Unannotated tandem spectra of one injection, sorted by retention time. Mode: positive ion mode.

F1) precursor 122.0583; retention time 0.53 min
# m/z | Relative %
110.0321 | 7
115.9469 | 6
119.0057 | 6
119.0359 | 5
122.0575 | 100

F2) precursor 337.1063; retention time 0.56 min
# m/z | Relative %
84.0812 | 9
178.9222 | 7
181.0493 | 9
184.0961 | 9
194.9342 | 6
205.1423 | 6
209.0024 | 9
210.9066 | 7
210.9919 | 6
217.1480 | 7
222.0828 | 7
239.0452 | 9
247.0635 | 9
251.9832 | 8
271.7528 | 7
285.1458 | 9
289.0237 | 8
294.9215 | 6
321.6656 | 9
329.0888 | 8
335.1315 | 8
337.1056 | 100

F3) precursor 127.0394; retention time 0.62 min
# m/z | Relative %
75.0440 | 3
82.0644 | 4
84.0405 | 2
84.9596 | 19
85.9623 | 4
102.9720 | 13
103.9722 | 6
114.0283 | 3
118.9426 | 3
121.0365 | 4
127.0396 | 100

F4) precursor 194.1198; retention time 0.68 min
# m/z | Relative %
112.0906 | 12
132.9647 | 10
134.9424 | 7
135.0440 | 42
140.0354 | 9
155.0022 | 8
159.0556 | 11
168.0402 | 9
174.1149 | 11
174.9872 | 7
177.0109 | 11
177.9538 | 6
179.0745 | 6
179.1058 | 9
194.1177 | 100

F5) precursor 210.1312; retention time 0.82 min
# m/z | Relative %
97.1040 | 79
111.0419 | 42
124.0882 | 58
149.0589 | 56
168.0677 | 40
169.0871 | 42
176.9809 | 44
179.0018 | 67
182.1536 | 42
186.9653 | 100
188.9671 | 53
194.0789 | 44
198.0482 | 47

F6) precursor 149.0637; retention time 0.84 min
# m/z | Relative %
84.9585 | 9
97.0078 | 5
105.0337 | 14
105.9752 | 8
117.0269 | 7
122.0183 | 5
128.0111 | 6
130.0887 | 7
132.0004 | 13
136.9926 | 8
137.0218 | 9
139.0380 | 5
142.9874 | 10
149.0632 | 100

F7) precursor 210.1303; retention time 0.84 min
# m/z | Relative %
81.1039 | 100
83.0876 | 83
161.0349 | 74
166.9866 | 57
169.0250 | 66
170.0732 | 51
182.9856 | 69
184.1179 | 94
185.1064 | 49
186.9651 | 80
188.0247 | 60
191.0203 | 49

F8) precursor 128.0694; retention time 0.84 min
# m/z | Relative %
82.0663 | 71
85.9653 | 84
86.0613 | 94
94.9909 | 100
110.0597 | 81
114.9745 | 77

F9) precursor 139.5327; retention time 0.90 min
# m/z | Relative %
80.9413 | 90
96.0787 | 97
98.0453 | 74
99.0441 | 58
106.9776 | 71
109.0242 | 100
114.0887 | 61
138.0243 | 77

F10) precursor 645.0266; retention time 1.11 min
# m/z | Relative %
334.9960 | 40
337.2082 | 40
345.0204 | 44
347.0126 | 48
350.9291 | 40
392.0222 | 60
392.4465 | 44
394.4619 | 100
400.8062 | 60
414.0034 | 38
487.1110 | 40
496.8412 | 62
509.9074 | 44
515.0563 | 40
527.4202 | 63
538.9926 | 42
556.7996 | 40
557.9381 | 62
571.8260 | 54
586.2005 | 52
597.4144 | 58
642.5038 | 63

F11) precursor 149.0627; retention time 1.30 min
# m/z | Relative %
84.9592 | 4
88.0759 | 6
88.9481 | 5
99.0059 | 8
104.0088 | 5
105.0366 | 13
106.0326 | 5
113.0629 | 7
122.0161 | 8
126.0194 | 8
127.0004 | 5
130.0881 | 5
131.9308 | 4
131.9996 | 4
137.0135 | 5
149.0600 | 100

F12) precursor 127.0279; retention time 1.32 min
# m/z | Relative %
80.9424 | 25
84.9584 | 100
102.9706 | 32
125.0462 | 42

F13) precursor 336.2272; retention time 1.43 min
# m/z | Relative %
97.9887 | 29
121.0331 | 35
125.0861 | 27
143.0040 | 19
149.0614 | 45
155.1005 | 21
174.9889 | 25
197.0362 | 33
206.1175 | 100
207.0182 | 22
207.1226 | 48
207.9901 | 33
208.1195 | 21
208.9903 | 23
217.0651 | 18
219.0195 | 20
219.9897 | 25
236.9994 | 23
245.0406 | 70
300.9613 | 30
319.0235 | 18
326.0410 | 18

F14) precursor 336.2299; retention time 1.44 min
# m/z | Relative %
131.0520 | 18
159.9682 | 18
189.0166 | 19
193.0045 | 21
204.9785 | 16
206.1197 | 52
207.1211 | 12
207.9819 | 14
212.9993 | 14
221.0299 | 15
237.1412 | 14
250.9361 | 19
276.0270 | 16
291.1585 | 16
294.9695 | 15
308.0829 | 15
311.9512 | 18
313.0263 | 17
318.9301 | 14
331.2141 | 24
331.2398 | 29
336.2340 | 100

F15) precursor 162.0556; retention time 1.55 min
# m/z | Relative %
105.0145 | 10
116.0503 | 5
117.0518 | 8
119.0180 | 8
119.0864 | 6
134.0557 | 5
144.0465 | 16
162.0566 | 100

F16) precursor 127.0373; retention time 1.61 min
# m/z | Relative %
80.0496 | 4
84.9404 | 4
84.9588 | 23
97.9927 | 6
98.0582 | 6
102.9723 | 6
108.0464 | 7
121.9731 | 6
127.0394 | 100

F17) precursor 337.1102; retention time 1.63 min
# m/z | Relative %
142.1270 | 2
146.9859 | 1
162.0564 | 2
205.1357 | 2
206.1184 | 16
207.1226 | 9
208.1073 | 2
208.8676 | 2
223.0221 | 2
250.0919 | 2
264.0138 | 2
273.0261 | 3
276.0495 | 2
282.0188 | 2
292.0031 | 1
292.9031 | 2
311.1655 | 2
323.0435 | 2
330.9056 | 2
335.1709 | 2
335.2140 | 2
337.1063 | 100

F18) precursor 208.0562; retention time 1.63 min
# m/z | Relative %
93.0327 | 2
110.0716 | 3
134.0664 | 4
144.0004 | 3
144.0439 | 9
162.0097 | 2
162.0555 | 100
163.0571 | 7
165.1142 | 2
168.0179 | 2
174.9984 | 2
190.0495 | 28
190.0829 | 2

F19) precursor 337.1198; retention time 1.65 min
# m/z | Relative %
99.9865 | 25
114.0922 | 27
149.0592 | 29
153.0433 | 23
154.9319 | 31
176.9395 | 25
187.0041 | 27
192.0284 | 47
202.0093 | 36
206.1181 | 100
220.1427 | 27
237.1303 | 39
241.1139 | 35
254.0098 | 26
258.9729 | 36
260.0447 | 26
271.9512 | 39
273.0054 | 34
280.9162 | 38
284.0249 | 36
300.0334 | 53
312.2545 | 30

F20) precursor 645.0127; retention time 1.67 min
# m/z | Relative %
160.0031 | 56
245.9757 | 73
282.0326 | 93
286.8652 | 58
307.9829 | 63
320.1631 | 90
333.8956 | 63
337.8669 | 73
367.3687 | 58
376.1206 | 78
378.4435 | 66
392.8718 | 78
399.2663 | 68
430.8626 | 68
471.8186 | 80
492.4065 | 58
510.6831 | 100
514.0740 | 58
517.3497 | 73
558.0881 | 56
571.2761 | 100
622.0327 | 63

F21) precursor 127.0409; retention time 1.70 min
# m/z | Relative %
84.0460 | 7
84.9590 | 51
100.0753 | 4
108.0489 | 9
109.0445 | 4
127.0388 | 100

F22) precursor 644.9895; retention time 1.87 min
# m/z | Relative %
177.0112 | 78
184.9659 | 76
209.1131 | 65
265.9415 | 70
267.9485 | 57
291.0740 | 81
296.8712 | 70
329.8950 | 70
353.3081 | 84
362.9309 | 65
368.8872 | 54
417.0840 | 57
420.8533 | 59
429.0834 | 68
455.9195 | 70
476.0181 | 57
482.9097 | 76
504.0724 | 65
529.6234 | 100
539.8168 | 65
586.8212 | 57
643.2832 | 76

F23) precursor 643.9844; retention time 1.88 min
# m/z | Relative %
185.0474 | 73
250.8590 | 68
258.9303 | 73
262.9791 | 59
267.0582 | 56
304.0497 | 61
315.7086 | 100
340.2294 | 88
340.9129 | 61
350.9160 | 73
376.9764 | 73
388.4336 | 73
400.0979 | 56
400.9430 | 61
414.8131 | 71
436.4158 | 100
458.9184 | 56
495.3977 | 71
536.8871 | 66
578.6418 | 73
599.4180 | 68
640.9929 | 66

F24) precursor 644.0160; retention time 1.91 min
# m/z | Relative %
88.0831 | 13
218.9437 | 7
265.9411 | 8
291.9527 | 10
367.9844 | 11
374.0942 | 9
411.9367 | 8
435.8738 | 10
467.5522 | 9
474.0560 | 14
500.1394 | 11
501.3135 | 10
513.9626 | 8
527.8875 | 9
540.8408 | 8
555.0201 | 8
559.8014 | 8
568.3130 | 8
575.3442 | 8
637.1313 | 11
641.1887 | 9
644.0107 | 100

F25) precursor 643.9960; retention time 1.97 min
# m/z | Relative %
140.1051 | 54
158.9916 | 68
197.0142 | 54
224.0624 | 100
271.9620 | 93
398.8495 | 71
402.9642 | 61
429.0128 | 76
437.6635 | 98
438.3020 | 56
442.1660 | 71
460.2382 | 66
474.8420 | 54
487.8299 | 73
493.6029 | 66
502.3423 | 63
536.3741 | 56
551.8946 | 59
561.6703 | 71
599.8450 | 56
602.8799 | 56
608.7687 | 59

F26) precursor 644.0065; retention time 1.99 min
# m/z | Relative %
135.0035 | 6
176.0748 | 9
295.9209 | 8
296.8913 | 6
381.2845 | 9
384.0110 | 7
438.8419 | 6
442.7754 | 8
447.0121 | 6
458.9592 | 10
506.3654 | 9
530.3315 | 10
571.4921 | 7
583.6323 | 7
588.8443 | 7
597.0443 | 9
602.8224 | 6
616.4629 | 6
618.9282 | 7
622.0339 | 13
641.5024 | 10
644.0040 | 100

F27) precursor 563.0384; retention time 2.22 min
# m/z | Relative %
110.0624 | 3
271.0343 | 17
293.0139 | 100
294.0118 | 11
295.0168 | 5
311.0231 | 5
312.0143 | 2
317.0098 | 2
321.1160 | 3
335.0449 | 4
344.9971 | 3
363.0065 | 3
365.0190 | 3
372.9897 | 4
376.4109 | 3
379.3893 | 3
412.9409 | 3
447.1296 | 2
486.9549 | 3
506.9634 | 3
525.9374 | 3
538.9943 | 3

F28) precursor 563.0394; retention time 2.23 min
# m/z | Relative %
156.0128 | 5
239.9858 | 2
271.0350 | 10
273.0215 | 2
293.0142 | 100
294.0175 | 14
295.0055 | 4
295.0712 | 2
311.0252 | 16
338.0020 | 3
345.0021 | 4
362.9678 | 2
363.0154 | 2
375.9556 | 3
391.0313 | 4
427.7027 | 3
484.7620 | 3
509.0771 | 3
521.1864 | 3
539.3000 | 3
540.4786 | 3
561.3522 | 2

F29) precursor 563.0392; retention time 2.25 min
# m/z | Relative %
140.0198 | 9
213.9248 | 9
234.9998 | 8
239.9939 | 7
254.1335 | 8
265.0058 | 8
271.0299 | 10
293.0166 | 100
293.9916 | 10
294.0204 | 7
295.0127 | 9
311.0308 | 6
359.1976 | 9
382.1715 | 7
400.0044 | 8
427.1370 | 6
454.8631 | 6
461.9979 | 7
484.4772 | 8
484.6970 | 7
491.8951 | 7
563.0374 | 7

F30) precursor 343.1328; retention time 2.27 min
# m/z | Relative %
110.0632 | 8
135.1239 | 12
140.0153 | 6
163.0788 | 5
164.0786 | 10
177.0624 | 6
177.1266 | 6
179.0367 | 5
191.1214 | 6
195.0521 | 5
208.1315 | 6
244.9635 | 5
252.1944 | 7
265.1426 | 6
268.0488 | 5
283.2620 | 6
288.0110 | 6
290.0011 | 5
302.0618 | 5
336.9578 | 7
341.1836 | 7
343.1331 | 100

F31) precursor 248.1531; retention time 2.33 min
# m/z | Relative %
84.0811 | 12
85.0048 | 5
101.0735 | 5
112.1143 | 17
120.0526 | 5
130.1422 | 4
131.0467 | 6
155.1206 | 33
172.1428 | 7
175.0073 | 5
179.0838 | 5
197.0650 | 8
197.0940 | 6
204.0738 | 5
204.2226 | 4
210.0658 | 5
225.0921 | 100
226.0950 | 32
226.1582 | 5
229.2050 | 34
230.2038 | 7
248.1530 | 65

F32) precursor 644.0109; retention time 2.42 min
# m/z | Relative %
246.0832 | 6
258.8939 | 7
326.9776 | 7
359.2423 | 8
371.9729 | 9
417.0842 | 6
429.0080 | 7
432.0424 | 12
439.4119 | 7
442.2986 | 6
461.3633 | 8
466.0628 | 7
499.9770 | 6
518.1925 | 7
522.2133 | 8
525.0892 | 10
561.5308 | 10
597.6088 | 7
621.9039 | 7
638.0152 | 9
640.9955 | 7
644.0115 | 100

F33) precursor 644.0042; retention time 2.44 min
# m/z | Relative %
180.8950 | 7
192.8885 | 12
229.9526 | 8
339.2251 | 12
343.3280 | 7
383.1855 | 8
409.0014 | 11
421.1263 | 7
429.0712 | 10
464.8995 | 10
469.4652 | 9
475.9448 | 8
478.7562 | 7
540.5290 | 8
541.8540 | 9
547.0116 | 9
564.5880 | 7
567.6133 | 7
571.0963 | 16
573.8390 | 7
641.4980 | 9
644.0090 | 100

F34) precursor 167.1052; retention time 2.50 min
# m/z | Relative %
84.9394 | 5
84.9596 | 48
93.0692 | 3
98.0215 | 5
98.9549 | 4
102.9672 | 6
120.9741 | 5
124.0921 | 4
125.9869 | 8
126.9975 | 6
138.9875 | 5
142.0189 | 5
142.9647 | 4
143.9985 | 20
145.9884 | 6
148.9565 | 4
151.0112 | 4
159.0109 | 4
162.0067 | 30
167.1038 | 100

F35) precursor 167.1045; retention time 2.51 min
# m/z | Relative %
74.9314 | 7
84.9592 | 69
103.9758 | 9
119.0023 | 9
120.9807 | 9
123.0803 | 6
124.0880 | 6
125.9854 | 23
143.9991 | 14
145.0515 | 9
150.9684 | 8
153.0075 | 9
162.0077 | 30
167.1036 | 100

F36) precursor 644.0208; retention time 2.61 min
# m/z | Relative %
140.0728 | 44
173.0958 | 46
189.0867 | 48
228.0924 | 42
229.0672 | 46
247.1735 | 46
254.9352 | 42
265.0273 | 63
276.8982 | 48
313.1990 | 56
321.1912 | 50
340.3493 | 48
404.0856 | 58
411.8865 | 42
445.2163 | 54
465.9815 | 44
509.2617 | 60
527.4711 | 69
530.4233 | 46
534.0586 | 67
576.2786 | 100
586.4501 | 48

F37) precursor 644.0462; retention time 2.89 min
# m/z | Relative %
125.0338 | 49
219.0178 | 49
320.9337 | 63
329.1576 | 41
343.7019 | 42
382.9941 | 54
434.8084 | 46
487.9749 | 39
494.8913 | 62
498.3495 | 54
506.9292 | 48
521.6121 | 100
529.1310 | 38
533.9564 | 41
540.4580 | 42
560.8657 | 39
574.4691 | 44
576.4101 | 42
588.7674 | 45
609.0447 | 72
632.2085 | 51
639.6011 | 46

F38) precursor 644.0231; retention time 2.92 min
# m/z | Relative %
218.1266 | 74
235.0121 | 71
238.9459 | 100
250.1151 | 71
282.1815 | 66
311.0472 | 92
324.7787 | 84
337.9017 | 82
343.1211 | 87
405.1009 | 63
440.0687 | 66
468.8603 | 92
484.4844 | 66
489.7175 | 95
494.2755 | 63
530.4616 | 68
542.7121 | 76
562.7877 | 82
573.0723 | 79
615.2205 | 87
629.4521 | 63
641.1074 | 74

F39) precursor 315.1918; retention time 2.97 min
# m/z | Relative %
83.0836 | 7
100.1099 | 8
105.0341 | 23
129.0965 | 9
137.0989 | 10
149.0287 | 10
149.0602 | 100
150.0663 | 8
164.0743 | 9
167.9986 | 10
177.0096 | 10
185.1358 | 9
249.0969 | 14
251.1782 | 8
252.9712 | 8
263.0823 | 14
269.1150 | 10
293.0802 | 12
303.9233 | 8
310.1548 | 9
313.1975 | 9
315.1939 | 34

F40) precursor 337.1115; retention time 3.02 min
# m/z | Relative %
98.9891 | 58
129.0976 | 70
137.0992 | 60
138.0032 | 88
175.9719 | 60
194.9897 | 47
205.1557 | 77
223.0374 | 49
231.0370 | 100
259.0957 | 49
270.9188 | 84
275.1182 | 47
276.1709 | 47
299.0959 | 47
299.9433 | 58
309.0156 | 51
310.8896 | 49
319.1335 | 49
321.0025 | 58
324.1341 | 79
332.2242 | 63
335.1424 | 53

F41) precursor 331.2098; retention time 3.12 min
# m/z | Relative %
85.1030 | 14
135.0095 | 6
138.0547 | 6
139.0397 | 6
144.0896 | 12
149.0597 | 30
157.1115 | 7
163.0787 | 7
191.0411 | 7
191.0871 | 6
208.0393 | 7
224.9444 | 7
228.1481 | 6
236.9544 | 6
247.0844 | 7
248.9001 | 10
295.9436 | 7
302.0602 | 7
313.1929 | 10
315.1586 | 6
329.1948 | 7
331.2112 | 100

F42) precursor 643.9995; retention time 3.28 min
# m/z | Relative %
114.0869 | 44
166.0872 | 49
173.0116 | 53
201.0090 | 44
222.1623 | 51
243.0522 | 60
288.1469 | 49
331.1559 | 44
341.1175 | 56
367.9270 | 45
375.1475 | 49
423.8075 | 44
438.1113 | 47
446.9930 | 47
458.3285 | 55
467.4697 | 100
498.4664 | 55
545.4785 | 44
555.2018 | 51
602.9098 | 58
603.0241 | 51
617.2438 | 73

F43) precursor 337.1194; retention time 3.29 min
# m/z | Relative %
114.9483 | 44
122.0380 | 76
126.0901 | 64
165.1052 | 36
191.0276 | 42
191.1061 | 36
229.0783 | 38
238.0675 | 55
238.9310 | 45
265.0830 | 100
266.0719 | 38
269.1035 | 45
282.0420 | 53
286.1047 | 38
290.9659 | 45
293.1185 | 38
299.0849 | 47
303.9102 | 49
309.1284 | 53
311.0029 | 42
315.8574 | 44
329.8385 | 55

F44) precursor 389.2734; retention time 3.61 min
# m/z | Relative %
119.0843 | 22
135.1214 | 10
147.1200 | 26
155.1437 | 10
169.1036 | 19
173.1380 | 15
211.1489 | 17
223.1474 | 17
229.1594 | 19
245.1589 | 24
271.9331 | 12
296.9859 | 11
297.1980 | 11
311.1969 | 11
325.2570 | 11
335.2343 | 15
343.2633 | 11
353.2494 | 70
354.2501 | 32
371.2591 | 100
372.2566 | 25
387.2402 | 99

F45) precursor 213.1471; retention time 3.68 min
# m/z | Relative %
84.0258 | 7
84.9598 | 15
109.1025 | 6
112.0886 | 8
143.9978 | 4
148.1172 | 5
162.0069 | 8
184.0993 | 5
189.0190 | 5
190.9576 | 7
191.0343 | 5
200.0745 | 10
207.0248 | 6
213.1475 | 100

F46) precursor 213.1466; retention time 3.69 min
# m/z | Relative %
82.0554 | 8
84.9587 | 7
111.0795 | 9
125.9836 | 13
129.9364 | 7
143.9973 | 7
149.9377 | 5
151.9599 | 9
153.9584 | 8
159.0444 | 12
162.0086 | 12
176.0602 | 6
178.0646 | 6
191.0206 | 6
193.0381 | 13
196.0007 | 8
197.0960 | 9
203.0770 | 7
213.1474 | 100

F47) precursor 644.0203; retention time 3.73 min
# m/z | Relative %
129.0835 | 76
249.1491 | 69
343.1064 | 56
356.8051 | 62
361.8353 | 58
366.8758 | 56
369.8865 | 58
383.2208 | 58
393.0479 | 67
413.0458 | 76
436.0648 | 58
465.9306 | 62
472.8122 | 67
474.1551 | 64
491.1932 | 82
517.5123 | 62
523.2316 | 96
552.4451 | 56
577.7440 | 60
579.9288 | 67
580.9940 | 76
582.0018 | 100

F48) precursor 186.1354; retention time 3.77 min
# m/z | Relative %
75.0269 | 17
79.0204 | 14
95.0155 | 8
109.0625 | 6
115.0314 | 12
115.0611 | 5
118.0007 | 10
127.0963 | 28
128.9447 | 7
144.9801 | 7
145.1015 | 15
161.1028 | 10
163.0116 | 7
163.1147 | 100
164.1188 | 17
177.0165 | 7
180.0178 | 15
180.9983 | 7
181.1278 | 12
186.1373 | 7

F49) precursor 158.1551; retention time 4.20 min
# m/z | Relative %
102.0909 | 9
103.0767 | 7
116.9706 | 8
125.0015 | 5
145.0807 | 12
146.9610 | 9
153.0179 | 9
158.1521 | 100

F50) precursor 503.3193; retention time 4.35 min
# m/z | Relative %
107.0860 | 7
115.0760 | 7
231.0379 | 7
244.0466 | 6
250.8907 | 7
277.0023 | 7
292.1136 | 6
309.9784 | 6
322.9770 | 8
375.0163 | 7
376.2177 | 6
424.9278 | 6
431.8904 | 6
448.2652 | 6
452.0320 | 7
455.0709 | 8
462.9680 | 8
464.8383 | 7
466.5217 | 6
478.6811 | 6
483.3467 | 7
503.3175 | 100

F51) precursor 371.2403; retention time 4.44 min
# m/z | Relative %
133.1024 | 7
160.8998 | 8
186.9664 | 6
209.1365 | 6
225.0587 | 8
228.1427 | 6
242.1378 | 8
253.9826 | 7
268.3142 | 9
269.9816 | 7
309.0042 | 6
314.8630 | 6
328.7339 | 6
329.1905 | 7
333.9445 | 8
337.2254 | 7
341.6718 | 6
348.7579 | 9
349.2297 | 6
355.2571 | 15
355.2754 | 15
371.2434 | 100

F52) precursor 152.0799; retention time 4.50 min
# m/z | Relative %
93.0524 | 28
107.0776 | 28
107.9326 | 32
109.0472 | 34
111.0532 | 26
112.8931 | 23
120.0594 | 67
129.0647 | 100
132.0680 | 34
138.0637 | 33
141.0703 | 55
141.1659 | 30
150.0718 | 83

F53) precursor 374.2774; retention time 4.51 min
# m/z | Relative %
131.0885 | 3
145.1027 | 6
147.1143 | 3
157.1005 | 3
159.1170 | 6
173.1301 | 3
185.1344 | 4
197.1303 | 3
199.1507 | 4
211.1490 | 3
213.1644 | 6
227.1800 | 4
239.1798 | 11
240.1848 | 5
245.1543 | 10
247.1691 | 4
254.2046 | 6
273.1864 | 4
337.2542 | 7
355.2637 | 100
356.2679 | 29
374.2782 | 9

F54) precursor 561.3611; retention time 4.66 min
# m/z | Relative %
117.9974 | 8
123.1186 | 9
142.9376 | 7
145.0497 | 10
154.0209 | 10
233.1946 | 10
272.0254 | 10
279.8962 | 7
327.1058 | 7
350.8875 | 7
362.8640 | 9
365.1354 | 7
413.0276 | 13
427.8304 | 9
439.2886 | 8
459.1877 | 7
469.2667 | 11
484.1276 | 11
487.9821 | 13
495.2691 | 9
559.4155 | 8
561.3605 | 100

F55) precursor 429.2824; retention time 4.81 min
# m/z | Relative %
119.0043 | 6
133.0560 | 6
151.0718 | 6
175.0300 | 6
188.0495 | 7
201.0360 | 9
215.0226 | 6
238.0655 | 8
251.1531 | 5
269.9695 | 5
285.8562 | 6
319.0171 | 5
329.9124 | 5
334.0701 | 6
352.1200 | 8
355.2627 | 6
368.3053 | 6
408.9623 | 5
413.3034 | 19
427.1123 | 6
427.1503 | 5
429.2835 | 100

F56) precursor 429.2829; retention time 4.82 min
# m/z | Relative %
138.0239 | 8
143.0872 | 9
172.9412 | 7
175.1519 | 7
221.1031 | 8
223.1178 | 7
235.9350 | 6
251.9297 | 9
252.9330 | 7
265.9319 | 8
300.0257 | 6
339.8794 | 12
340.1968 | 7
374.4429 | 7
374.8380 | 8
382.9037 | 7
398.4888 | 10
411.2804 | 8
413.3110 | 10
413.7338 | 7
427.1575 | 7
429.2827 | 100

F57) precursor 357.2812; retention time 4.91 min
# m/z | Relative %
83.0860 | 9
84.0813 | 14
95.0599 | 9
115.0757 | 10
121.0985 | 9
133.1017 | 11
135.1156 | 15
151.0460 | 9
175.1549 | 15
206.9259 | 12
239.0423 | 10
252.8924 | 11
254.0318 | 12
261.1826 | 11
267.2002 | 10
286.0428 | 9
306.6656 | 9
320.9945 | 10
339.2952 | 10
348.9757 | 11
355.2649 | 14
357.2763 | 100

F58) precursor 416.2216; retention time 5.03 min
# m/z | Relative %
103.0491 | 3
105.0700 | 2
107.0876 | 2
115.0535 | 2
119.0856 | 100
120.0898 | 7
121.1166 | 3
133.0643 | 10
134.0144 | 3
135.0811 | 23
153.0925 | 3
187.1479 | 3
208.0367 | 3
281.1442 | 2
293.9282 | 3
312.0145 | 3
313.2302 | 4
318.1059 | 3
330.3861 | 3
386.0043 | 3
396.8764 | 2
416.2245 | 6

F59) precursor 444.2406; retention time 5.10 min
# m/z | Relative %
217.2018 | 4
228.9047 | 5
252.0495 | 4
294.0561 | 4
299.0551 | 5
306.1865 | 4
341.1044 | 5
341.1872 | 4
349.0442 | 4
355.1153 | 25
360.2492 | 4
369.1272 | 9
370.0135 | 6
371.1407 | 7
385.1604 | 5
399.0858 | 5
399.1722 | 98
400.1735 | 20
401.1737 | 5
413.1941 | 14
414.2094 | 4
444.2369 | 100

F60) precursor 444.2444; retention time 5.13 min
# m/z | Relative %
85.0686 | 6
113.1401 | 4
300.9712 | 6
328.0970 | 4
342.1061 | 5
342.1753 | 4
355.1079 | 34
356.1226 | 7
357.1060 | 7
360.4354 | 4
363.9159 | 6
375.1650 | 4
385.1716 | 5
399.1707 | 100
400.1708 | 23
401.1788 | 19
409.7089 | 5
413.1857 | 9
415.1918 | 5
416.2175 | 7
418.4406 | 4
437.4781 | 4

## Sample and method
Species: Homo sapiens
MS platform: impact
Preparation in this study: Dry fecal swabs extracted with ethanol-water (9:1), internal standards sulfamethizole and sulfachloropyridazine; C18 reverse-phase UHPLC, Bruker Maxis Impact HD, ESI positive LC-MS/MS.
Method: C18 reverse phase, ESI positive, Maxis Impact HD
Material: feces
Extract: ethanol-water (9:1)
Time: day 24
Clinical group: healthy
Data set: Malawi Legume Study
Keywords: Stool, metabolomics
MassIVE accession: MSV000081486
